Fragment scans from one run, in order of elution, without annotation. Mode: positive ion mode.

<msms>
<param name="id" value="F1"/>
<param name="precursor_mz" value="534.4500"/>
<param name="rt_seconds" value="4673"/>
<mass>526.186 517.362 516.436 499.395 492.243 491.120 490.086 476.875 475.965 475.069 474.128 460.483 450.434 449.180 428.103 391.114 296.362 270.171</mass>
<relInt>16 100 80 9 17 10 9 20 25 60 63 10 11 32 10 9 14 9</relInt>
</msms>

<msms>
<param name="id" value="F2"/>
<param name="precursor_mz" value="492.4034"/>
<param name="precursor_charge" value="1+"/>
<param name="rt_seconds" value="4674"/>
<mass>484.156 483.339 475.478 474.563 473.902 464.655 456.361 450.436 447.537 435.418 434.408 433.353 432.083 408.183 407.166 394.449 365.204 304.343</mass>
<relInt>52 20 71 100 48 14 20 25 32 21 41 54 41 21 71 18 15 14</relInt>
</msms>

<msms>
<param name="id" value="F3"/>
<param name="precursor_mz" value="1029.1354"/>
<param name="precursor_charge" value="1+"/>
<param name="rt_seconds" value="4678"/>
<mass>1020.156 1012.665 1011.994 1011.193 999.811 999.000 986.726 985.711 984.565 980.707 972.745 970.376 968.973 957.840 944.530 943.782 908.883 687.803</mass>
<relInt>29 32 100 76 13 21 22 12 27 11 11 13 34 13 15 44 11 23</relInt>
</msms>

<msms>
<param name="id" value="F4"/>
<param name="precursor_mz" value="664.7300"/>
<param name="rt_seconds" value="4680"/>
<mass>647.822 646.859 629.662 608.492 607.406 604.956 552.470</mass>
<relInt>34 58 13 100 17 5 13</relInt>
</msms>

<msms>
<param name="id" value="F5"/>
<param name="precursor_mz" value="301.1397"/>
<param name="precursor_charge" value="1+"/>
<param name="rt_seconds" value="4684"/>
<mass>284.298 283.277 282.344 273.319 259.151 258.175 255.298 245.161 244.135 243.091 241.959 241.253 240.247 225.265 213.173 202.182 185.169 167.188</mass>
<relInt>54 100 24 21 13 15 47 54 33 13 12 64 48 13 11 12 27 13</relInt>
</msms>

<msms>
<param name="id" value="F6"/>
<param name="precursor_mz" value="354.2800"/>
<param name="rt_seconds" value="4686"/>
<mass>337.270 175.077 118.112 103.050</mass>
<relInt>35 61 28 100</relInt>
</msms>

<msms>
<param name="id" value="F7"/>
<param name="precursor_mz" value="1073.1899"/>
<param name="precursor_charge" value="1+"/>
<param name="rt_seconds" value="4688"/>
<mass>1065.047 1057.121 1056.416 1055.474 1054.062 1031.797 1015.412 1014.035 1013.304 988.595 987.893 984.128 980.128 969.347 955.422 953.646 751.224 530.771</mass>
<relInt>14 9 100 99 10 21 13 21 11 22 22 10 14 11 10 13 14 20</relInt>
</msms>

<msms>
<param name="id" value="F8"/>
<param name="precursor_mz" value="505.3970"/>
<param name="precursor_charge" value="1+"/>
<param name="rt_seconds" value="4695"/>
<mass>497.232 489.299 488.406 487.491 473.484 469.508 448.177 447.268 446.087 445.252 421.170 420.484 417.213 355.145 343.028 341.306 283.097 281.105</mass>
<relInt>20 6 25 100 6 18 8 33 9 22 14 12 14 7 7 11 11 12</relInt>
</msms>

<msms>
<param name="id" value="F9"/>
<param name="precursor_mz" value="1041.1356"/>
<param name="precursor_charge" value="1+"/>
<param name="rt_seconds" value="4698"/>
<mass>1024.329 1023.304 1012.323 1006.072 998.175 988.213 981.849 981.216 956.478 955.263 929.775 886.876 826.681 784.964 710.558 688.129 683.767 537.147</mass>
<relInt>32 100 6 14 15 14 12 6 23 6 6 7 9 6 6 5 7 7</relInt>
</msms>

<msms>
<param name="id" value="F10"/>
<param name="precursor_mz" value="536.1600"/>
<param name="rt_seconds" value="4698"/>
<mass>503.106 476.869 417.856 415.035 359.027 344.975 341.017 299.061 281.050 239.094 223.063 221.084 167.055 149.044</mass>
<relInt>12 29 11 54 15 12 7 100 52 5 9 10 15 37</relInt>
</msms>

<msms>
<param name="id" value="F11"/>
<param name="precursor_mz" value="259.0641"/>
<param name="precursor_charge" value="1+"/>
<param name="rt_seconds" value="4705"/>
<mass>242.281 241.251 240.261 231.223 230.195 229.136 217.128 216.169 203.162 202.172 200.058 199.141 198.172 185.142 184.228 162.076 161.115 156.196</mass>
<relInt>15 58 28 10 10 33 15 10 10 22 23 57 35 35 10 100 9 15</relInt>
</msms>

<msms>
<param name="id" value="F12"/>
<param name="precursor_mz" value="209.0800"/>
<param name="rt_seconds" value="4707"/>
<mass>192.185 191.044 167.035 166.157 152.068 149.020</mass>
<relInt>7 100 50 4 16 75</relInt>
</msms>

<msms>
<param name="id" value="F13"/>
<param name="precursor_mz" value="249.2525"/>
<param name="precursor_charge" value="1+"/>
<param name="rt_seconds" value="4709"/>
<mass>192.138 132.138 118.122</mass>
<relInt>4 100 37</relInt>
</msms>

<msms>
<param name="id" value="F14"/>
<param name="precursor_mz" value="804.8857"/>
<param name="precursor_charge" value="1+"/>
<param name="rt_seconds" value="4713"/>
<mass>787.822 786.940 745.469 357.147 356.438</mass>
<relInt>12 10 6 6 100</relInt>
</msms>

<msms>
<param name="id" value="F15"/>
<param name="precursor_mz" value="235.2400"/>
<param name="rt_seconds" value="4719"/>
<mass>217.217 192.989 178.110 138.064 132.111 118.054</mass>
<relInt>5 13 25 18 6 100</relInt>
</msms>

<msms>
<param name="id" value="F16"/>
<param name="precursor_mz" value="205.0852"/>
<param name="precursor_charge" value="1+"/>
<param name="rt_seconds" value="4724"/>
<mass>188.148 187.241 186.087 164.058 163.138 149.161 146.949 146.048 139.933 125.967 123.150 120.956</mass>
<relInt>12 32 6 24 93 100 13 5 6 9 13 9</relInt>
</msms>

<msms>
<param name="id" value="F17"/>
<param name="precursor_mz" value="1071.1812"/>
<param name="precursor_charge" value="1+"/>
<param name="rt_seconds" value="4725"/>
<mass>1054.337 1053.729 1053.091 1027.173 1013.368 986.590 967.926 946.368 910.695 833.454 818.613 816.505 796.343 753.704 749.919 710.124 549.235 492.549</mass>
<relInt>100 19 79 38 54 26 16 16 17 21 12 15 13 12 12 16 25 14</relInt>
</msms>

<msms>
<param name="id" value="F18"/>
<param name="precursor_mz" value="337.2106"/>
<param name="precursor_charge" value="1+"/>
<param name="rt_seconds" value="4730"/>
<mass>320.265 319.209 295.214 293.044 280.171 279.188 278.083 277.136 265.209 263.251 253.118 252.160 249.162 238.198 179.039 140.136 139.039 137.111</mass>
<relInt>14 100 12 5 12 18 13 29 9 7 8 5 9 7 11 6 7 6</relInt>
</msms>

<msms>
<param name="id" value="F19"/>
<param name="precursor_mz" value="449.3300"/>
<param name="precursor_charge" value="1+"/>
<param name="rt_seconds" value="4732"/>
<mass>433.237 432.428 431.382 413.409 392.374 391.166 390.264 389.288 388.395 386.181 377.324 365.078 364.232 291.246 290.134 142.104 141.145 99.036</mass>
<relInt>18 43 100 10 20 15 12 26 10 16 10 15 21 20 25 20 19 13</relInt>
</msms>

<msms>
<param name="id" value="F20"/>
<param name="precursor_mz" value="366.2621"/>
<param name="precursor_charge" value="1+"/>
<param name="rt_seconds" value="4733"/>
<mass>348.254 332.382 329.685 320.238 284.294 281.115 271.260 268.299 260.029 248.785 243.159 242.111 154.120 124.119 99.014</mass>
<relInt>25 25 25 27 47 35 22 67 27 22 25 29 100 31 21</relInt>
</msms>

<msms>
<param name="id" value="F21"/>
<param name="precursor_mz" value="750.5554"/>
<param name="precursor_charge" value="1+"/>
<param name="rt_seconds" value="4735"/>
<mass>741.450 733.708 732.798 707.628 693.267 692.212 691.468 690.575 666.097 665.275 633.061 627.785 626.697 609.842 606.260 515.402 494.386 390.384</mass>
<relInt>16 26 100 96 12 20 10 17 12 51 9 11 14 13 8 7 8 13</relInt>
</msms>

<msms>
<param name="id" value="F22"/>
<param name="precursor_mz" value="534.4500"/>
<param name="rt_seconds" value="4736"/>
<mass>525.780 518.448 517.441 516.539 499.472 491.451 477.522 476.225 474.728 472.449 450.198 449.300 435.419 433.774 416.134 407.192 403.444 402.351</mass>
<relInt>12 21 96 100 16 16 15 31 36 11 15 27 14 12 12 13 10 14</relInt>
</msms>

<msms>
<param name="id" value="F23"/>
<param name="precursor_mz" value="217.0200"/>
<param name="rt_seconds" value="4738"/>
<mass>200.206 176.078 173.223 158.066 157.115 156.118 155.159</mass>
<relInt>7 25 14 31 100 10 10</relInt>
</msms>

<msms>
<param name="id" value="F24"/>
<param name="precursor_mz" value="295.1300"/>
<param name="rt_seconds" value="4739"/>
<mass>278.299 277.294 267.299 239.260 238.277 220.251 198.212 196.234 138.142</mass>
<relInt>30 46 5 5 100 7 5 43 7</relInt>
</msms>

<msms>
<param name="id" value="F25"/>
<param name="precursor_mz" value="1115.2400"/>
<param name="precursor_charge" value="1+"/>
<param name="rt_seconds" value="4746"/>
<mass>1098.156 1097.312 1057.455 1043.474 1041.118 1030.778 1030.010 1002.016 987.036 930.323 863.664 861.627 847.627 831.053 703.777 581.274 522.462 337.176</mass>
<relInt>26 100 38 9 9 11 19 16 24 50 19 24 11 20 11 11 16 24</relInt>
</msms>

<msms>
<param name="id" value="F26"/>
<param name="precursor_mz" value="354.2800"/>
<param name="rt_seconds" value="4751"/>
<mass>337.264 175.067 118.097 103.053</mass>
<relInt>29 64 32 100</relInt>
</msms>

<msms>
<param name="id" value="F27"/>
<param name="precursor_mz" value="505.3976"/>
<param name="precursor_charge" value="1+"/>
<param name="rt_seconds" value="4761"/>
<mass>496.936 488.525 487.485 469.559 463.109 459.224 449.472 448.183 447.283 446.232 445.293 421.029 419.973 417.115 377.283 343.150 285.183 227.108</mass>
<relInt>18 35 100 10 22 10 10 11 32 8 33 27 28 20 11 9 10 9</relInt>
</msms>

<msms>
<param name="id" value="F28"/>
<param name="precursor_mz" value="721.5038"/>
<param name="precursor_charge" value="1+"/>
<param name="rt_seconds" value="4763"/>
<mass>711.831 704.620 703.760 702.861 686.613 685.774 677.155 664.408 663.614 662.768 661.498 645.727 637.144 636.115 617.892 595.496 580.656 184.069</mass>
<relInt>25 50 100 73 29 39 23 23 22 37 67 20 31 44 25 62 21 22</relInt>
</msms>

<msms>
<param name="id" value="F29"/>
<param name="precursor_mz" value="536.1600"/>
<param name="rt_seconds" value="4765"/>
<mass>503.106 476.868 451.861 434.858 417.855 415.035 359.027 344.975 341.016 320.918 302.907 299.061 281.050 239.094 223.063 221.084 167.055 149.044</mass>
<relInt>10 50 7 5 22 57 16 13 7 8 4 100 56 6 9 9 16 37</relInt>
</msms>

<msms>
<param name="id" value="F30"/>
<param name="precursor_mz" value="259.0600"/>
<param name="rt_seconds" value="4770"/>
<mass>242.219 241.197 231.169 229.187 225.247 217.205 216.164 215.131 213.271 202.238 201.136 200.176 187.175 186.076 185.153 162.096 145.082 144.070</mass>
<relInt>25 100 9 44 16 31 32 25 12 20 18 27 9 9 55 97 9 9</relInt>
</msms>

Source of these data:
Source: Homo sapiens
Acquired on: LTQ Orbitrap Velos
This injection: method: lipidomics, positive mode, LTQ Orbitrap Velos, HSS T3 column; extract: MPLEx chloroform/methanol, organic phase; treatment: mock infection; time: 12 h; material: primary human airway epithelial cells
Data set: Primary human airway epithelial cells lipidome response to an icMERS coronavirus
